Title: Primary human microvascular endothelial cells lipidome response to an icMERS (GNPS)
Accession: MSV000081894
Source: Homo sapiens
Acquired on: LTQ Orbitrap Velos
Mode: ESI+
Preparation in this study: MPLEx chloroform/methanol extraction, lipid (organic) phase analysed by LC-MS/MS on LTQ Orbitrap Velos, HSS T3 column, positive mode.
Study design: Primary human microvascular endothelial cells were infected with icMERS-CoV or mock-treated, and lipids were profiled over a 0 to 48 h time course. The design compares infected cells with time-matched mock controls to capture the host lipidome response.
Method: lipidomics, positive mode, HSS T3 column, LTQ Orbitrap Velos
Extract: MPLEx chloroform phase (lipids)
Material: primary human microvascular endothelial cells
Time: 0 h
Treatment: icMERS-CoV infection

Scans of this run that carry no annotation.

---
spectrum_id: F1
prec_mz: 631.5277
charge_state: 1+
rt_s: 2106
mzs: [364.3123, 365.3096, 431.3902, 432.3776, 433.4068, 462.4074, 475.4861, 476.4322, 477.5254, 488.4508, 489.4449, 517.4783, 518.4714, 519.4167, 543.5778, 544.5136, 545.5136, 601.6108]
intensities: [3, 2, 6, 15, 9, 4, 3, 6, 4, 5, 5, 18, 100, 87, 2, 11, 12, 2]

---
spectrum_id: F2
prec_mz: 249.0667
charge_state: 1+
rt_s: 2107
mzs: [81.1139, 135.1319, 149.1547, 153.1646, 163.1083, 173.1832, 193.2224, 203.2332, 205.1741, 207.2649, 213.1357, 231.2624]
intensities: [6, 9, 11, 5, 8, 8, 29, 20, 8, 6, 14, 100]

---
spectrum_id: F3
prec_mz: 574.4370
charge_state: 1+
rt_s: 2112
mzs: [227.1466, 255.2682, 256.2408, 265.2151, 293.3063, 307.2585, 460.7989, 461.4836, 462.4064, 469.4031, 473.2285, 487.5688, 500.4430, 514.4075, 515.3930, 516.4390, 517.8045, 518.4983, 529.3304, 530.5366, 539.5673, 542.5419, 555.8062, 556.4965, 557.5073, 558.4986, 559.6541, 565.5301]
intensities: [14, 18, 11, 7, 6, 10, 8, 15, 19, 7, 25, 8, 7, 8, 10, 24, 17, 25, 100, 10, 18, 13, 20, 76, 60, 11, 8, 11]

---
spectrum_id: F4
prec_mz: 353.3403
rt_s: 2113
mzs: [85.1171, 109.1503, 111.1074, 123.1491, 125.0767, 127.1506, 137.1826, 139.1253, 149.1185, 151.1614, 165.1913, 167.1270, 191.2023, 193.2455, 195.2177, 205.1900, 209.2046, 233.2559, 241.3055, 265.2301, 269.2521, 279.3238, 283.3294, 297.3173, 307.3078, 311.2772, 317.3403, 335.3480]
intensities: [3, 17, 6, 11, 9, 3, 8, 4, 17, 11, 6, 13, 17, 3, 3, 3, 4, 5, 3, 3, 4, 3, 3, 6, 3, 5, 38, 100]

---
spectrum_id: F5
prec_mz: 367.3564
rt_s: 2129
mzs: [81.0786, 95.0742, 97.1335, 109.1078, 123.1128, 125.1444, 137.0980, 139.1113, 149.1801, 151.1129, 153.1403, 157.1384, 177.2101, 191.2159, 205.1437, 227.2334, 233.2950, 241.2460, 283.2649, 291.2532, 293.2447, 297.2609, 307.3192, 309.2881, 311.2924, 331.3482, 349.3584, 367.3538]
intensities: [3, 5, 5, 8, 14, 8, 11, 4, 8, 5, 6, 3, 6, 14, 6, 3, 4, 4, 6, 5, 5, 4, 3, 15, 9, 28, 96, 100]

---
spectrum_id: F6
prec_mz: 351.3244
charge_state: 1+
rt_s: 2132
mzs: [95.0851, 97.1007, 109.1008, 111.1165, 113.0593, 123.0802, 123.1166, 137.0960, 137.1323, 141.0908, 151.1114, 151.1478, 165.1270, 165.1636, 179.1428, 179.1792, 183.1377, 189.1636, 193.1580, 193.1947, 197.1533, 207.1740, 221.1897, 249.2212, 263.2372, 315.3047, 333.3144, 351.3227]
intensities: [58, 36, 80, 30, 25, 15, 84, 19, 100, 22, 16, 45, 25, 28, 21, 28, 66, 16, 18, 14, 15, 24, 19, 21, 13, 18, 58, 81]

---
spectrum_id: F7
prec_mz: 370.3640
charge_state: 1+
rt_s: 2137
mzs: [123.1402, 167.2023, 296.3423, 310.3756, 314.3294, 317.3872, 323.4014, 325.3513, 334.3429, 335.3484, 340.4079, 342.3381, 352.3679, 353.2956]
intensities: [3, 2, 6, 3, 9, 2, 4, 4, 9, 18, 4, 4, 100, 14]

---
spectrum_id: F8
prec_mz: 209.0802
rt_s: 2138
mzs: [121.0847, 139.1633, 149.0137, 151.1765, 153.1415, 163.1344, 166.9994, 181.2003, 191.1165]
intensities: [3, 9, 92, 6, 3, 4, 60, 4, 100]

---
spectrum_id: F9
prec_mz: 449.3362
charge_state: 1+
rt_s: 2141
mzs: [109.1372, 125.1231, 137.1293, 141.1781, 151.1887, 165.1471, 177.2155, 181.1839, 193.1073, 207.1534, 221.0890, 235.2767, 239.2156, 247.2779, 309.3806, 361.4375, 365.2589, 375.4123, 389.3531, 391.2846, 393.3892, 403.4477, 405.3628, 413.4703, 419.4153, 430.3289, 431.3700, 432.3228]
intensities: [4, 3, 4, 3, 6, 5, 2, 4, 3, 3, 3, 2, 5, 2, 3, 3, 2, 5, 6, 7, 4, 5, 3, 8, 8, 4, 100, 7]

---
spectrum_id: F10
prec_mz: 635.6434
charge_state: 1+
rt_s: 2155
mzs: [255.2556, 321.3975, 338.3866, 523.2476, 579.3966, 580.4845, 617.8124, 618.6853]
intensities: [5, 2, 100, 4, 36, 9, 8, 6]

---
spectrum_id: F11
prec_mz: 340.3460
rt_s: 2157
mzs: [227.2100, 241.2827, 284.2982, 296.3528, 305.3791, 312.3118, 323.3757]
intensities: [2, 2, 3, 16, 44, 2, 100]

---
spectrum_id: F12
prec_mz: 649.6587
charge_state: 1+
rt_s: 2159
mzs: [183.9937, 293.3386, 312.3578, 338.3938, 339.9922, 524.1970, 538.3196, 566.2137, 575.4520, 589.7018, 593.4304, 594.4181, 631.7054, 632.5432, 641.1561]
intensities: [11, 4, 100, 36, 8, 2, 2, 2, 3, 3, 4, 2, 6, 7, 3]

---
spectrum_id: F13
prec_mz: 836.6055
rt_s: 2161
mzs: [199.1431, 227.1632, 255.2044, 283.2583, 487.3207, 651.6094, 749.6715, 818.7635, 819.6625]
intensities: [4, 100, 5, 4, 4, 86, 2, 4, 23]

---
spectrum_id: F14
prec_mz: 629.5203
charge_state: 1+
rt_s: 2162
mzs: [363.2732, 364.2813, 431.3358, 461.3343, 475.3987, 487.3984, 500.4049, 517.3964, 543.4605, 556.4700, 557.4767, 614.4977, 629.5217]
intensities: [2, 1, 22, 3, 7, 3, 1, 42, 9, 1, 1, 2, 100]

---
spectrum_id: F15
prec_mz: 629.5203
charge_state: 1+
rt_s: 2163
mzs: [364.3458, 431.3604, 461.4028, 475.5184, 487.4598, 517.4502, 543.5526, 599.6202]
intensities: [3, 18, 5, 2, 7, 100, 14, 2]

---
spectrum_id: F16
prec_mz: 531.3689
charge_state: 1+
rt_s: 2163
mzs: [283.2222, 296.3403, 303.0971, 307.3782, 325.1713, 345.2538, 399.1753, 405.4477, 412.3663, 445.4273, 457.3521, 459.4611, 468.4314, 471.4780, 473.5254, 475.2043, 486.4495, 487.6619, 489.4505, 495.3045, 496.2881, 503.4071, 513.3705, 514.3276]
intensities: [2, 3, 2, 2, 6, 2, 4, 3, 2, 3, 10, 5, 4, 3, 6, 75, 19, 3, 2, 10, 5, 3, 100, 14]

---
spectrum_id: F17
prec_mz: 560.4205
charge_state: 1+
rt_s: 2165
mzs: [375.2264, 387.0338, 417.4236, 419.2912, 439.3952, 444.3564, 473.3333, 476.2434, 483.3851, 497.4114, 498.3232, 499.4499, 500.4171, 502.3285, 503.4350, 504.4885, 514.7053, 515.4506, 516.3822, 517.2405, 518.3918, 525.4168, 528.5214, 541.8591, 542.5255, 543.4373, 551.9250, 553.7133]
intensities: [6, 7, 7, 7, 6, 9, 100, 9, 8, 8, 9, 10, 13, 17, 7, 12, 10, 39, 7, 9, 8, 12, 8, 24, 89, 70, 12, 7]

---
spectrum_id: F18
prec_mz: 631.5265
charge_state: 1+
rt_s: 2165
mzs: [363.2726, 364.2785, 365.2818, 431.3355, 432.3391, 433.3424, 462.3372, 463.3386, 475.3972, 476.4025, 477.4059, 488.3999, 489.4048, 501.4086, 517.3962, 518.4000, 519.4028, 543.4586, 544.4651, 545.4674, 557.4717, 558.4788, 559.4860, 615.5045, 616.5060, 631.5287]
intensities: [1, 1, 1, 4, 10, 7, 1, 1, 2, 6, 4, 1, 1, 1, 3, 19, 19, 1, 4, 5, 1, 1, 1, 1, 1, 100]

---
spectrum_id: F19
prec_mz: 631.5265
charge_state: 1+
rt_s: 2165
mzs: [364.3103, 365.3195, 431.4029, 432.3683, 433.3625, 462.3872, 463.4031, 475.4392, 476.4559, 477.5219, 488.4517, 489.4538, 517.4946, 518.4728, 519.4012, 543.6273, 544.5220, 545.5110]
intensities: [2, 3, 7, 17, 8, 4, 2, 2, 5, 3, 7, 4, 21, 100, 64, 2, 13, 10]

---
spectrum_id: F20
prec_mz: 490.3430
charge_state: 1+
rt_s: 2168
mzs: [188.9985, 210.8833, 226.9991, 230.1467, 283.3417, 321.1250, 322.1273, 336.0681, 336.3645, 377.1871, 378.1899, 434.2521]
intensities: [3, 3, 3, 3, 3, 10, 16, 3, 4, 40, 100, 30]

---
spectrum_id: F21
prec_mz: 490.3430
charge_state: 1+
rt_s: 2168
mzs: [329.2159, 363.3556, 377.1902, 378.2903, 433.2777, 434.3384, 435.0279, 455.2745, 472.3979, 473.3322]
intensities: [4, 2, 3, 9, 20, 100, 3, 8, 22, 33]

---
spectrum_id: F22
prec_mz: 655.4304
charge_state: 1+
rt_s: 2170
mzs: [171.1241, 184.1476, 197.1313, 291.2618, 309.3341, 367.3885, 371.3520, 391.3185, 393.1604, 469.4059, 475.4160, 487.5346, 524.6817, 543.4669, 553.3664, 563.3842, 565.6161, 581.6472, 592.4623, 595.3655, 596.6965, 597.6899, 598.6913, 599.4947, 615.7334, 619.6370, 637.5140, 638.5093]
intensities: [8, 6, 7, 7, 7, 17, 14, 7, 9, 10, 10, 8, 6, 100, 6, 6, 6, 7, 9, 17, 14, 13, 8, 30, 8, 14, 64, 26]

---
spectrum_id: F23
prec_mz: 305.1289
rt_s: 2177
mzs: [249.0843, 250.0663, 287.3110]
intensities: [100, 4, 4]

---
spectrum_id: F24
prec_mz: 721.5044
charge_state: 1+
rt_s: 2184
mzs: [184.0896, 363.7133, 364.4370, 407.3516, 429.4703, 533.4358, 536.5549, 591.4370, 595.5790, 599.2399, 605.5486, 606.7246, 619.6429, 623.7166, 633.6694, 659.4883, 660.7869, 661.6711, 662.4909, 663.5256, 665.4960, 667.6032, 675.7880, 685.7254, 703.0146, 703.6890, 704.5302, 713.1021]
intensities: [53, 19, 13, 18, 15, 12, 37, 11, 12, 14, 14, 15, 12, 12, 14, 11, 14, 45, 33, 78, 27, 17, 25, 20, 16, 100, 65, 23]

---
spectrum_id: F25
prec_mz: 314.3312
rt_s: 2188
mzs: [254.2958, 296.2968]
intensities: [100, 11]

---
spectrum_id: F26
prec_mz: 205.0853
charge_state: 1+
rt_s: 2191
mzs: [109.1006, 121.1010, 135.1167, 149.1322, 179.1286, 205.0887]
intensities: [51, 90, 100, 100, 40, 88]

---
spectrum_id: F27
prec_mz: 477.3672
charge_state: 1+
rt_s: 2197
mzs: [123.1630, 149.1937, 151.1340, 191.1586, 193.1230, 207.2376, 233.1722, 251.2675, 265.2851, 279.3037, 293.2410, 300.3644, 335.3654, 347.3516, 349.3945, 365.3057, 389.3433, 403.3853, 417.4274, 420.5098, 421.2889, 431.5000, 432.3561, 442.4557, 445.4377, 458.5219, 459.4435, 460.3548]
intensities: [5, 3, 10, 2, 4, 2, 3, 2, 2, 2, 2, 14, 3, 3, 4, 3, 3, 3, 4, 8, 17, 8, 2, 2, 3, 4, 100, 10]

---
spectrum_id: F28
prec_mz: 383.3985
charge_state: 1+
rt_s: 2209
mzs: [99.1153, 111.0611, 123.0951, 239.1292, 243.0969, 253.1360, 257.1920, 267.2599, 269.3254, 270.7318, 309.3439, 313.3511, 323.3273, 324.3698, 327.0860, 337.2949, 341.3461, 342.3471, 347.2613, 348.2563, 353.3523, 354.4036, 355.4334, 365.3210, 366.3330]
intensities: [3, 2, 4, 3, 6, 6, 6, 4, 3, 3, 4, 3, 24, 23, 28, 4, 3, 5, 9, 3, 3, 7, 57, 100, 21]

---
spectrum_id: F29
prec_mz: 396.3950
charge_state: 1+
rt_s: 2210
mzs: [109.1235, 127.1231, 130.1234, 152.1463, 154.1603, 191.2028, 235.2540, 282.2966, 294.3094, 295.2810, 298.3699, 312.2418, 322.3536, 323.3583, 324.3733, 327.3614, 336.4103, 341.3093, 351.3874, 354.3930, 355.4301, 360.4136, 361.2686, 364.3676, 366.4533, 368.4299, 378.3869, 379.3191]
intensities: [3, 3, 4, 3, 4, 6, 3, 3, 5, 3, 15, 4, 4, 29, 5, 9, 13, 4, 8, 49, 6, 14, 4, 4, 6, 25, 100, 12]

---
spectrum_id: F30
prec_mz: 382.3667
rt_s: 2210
mzs: [95.0850, 97.1009, 98.0959, 99.0436, 109.1009, 111.1170, 114.0910, 123.1163, 270.3154, 282.3149, 284.3306, 298.3091, 322.3460, 323.3301, 324.3260, 336.3603, 340.3546, 352.3568, 354.3727, 364.3579, 382.3716]
intensities: [4, 3, 3, 5, 3, 2, 5, 2, 2, 4, 28, 3, 31, 100, 2, 3, 4, 4, 22, 18, 52]
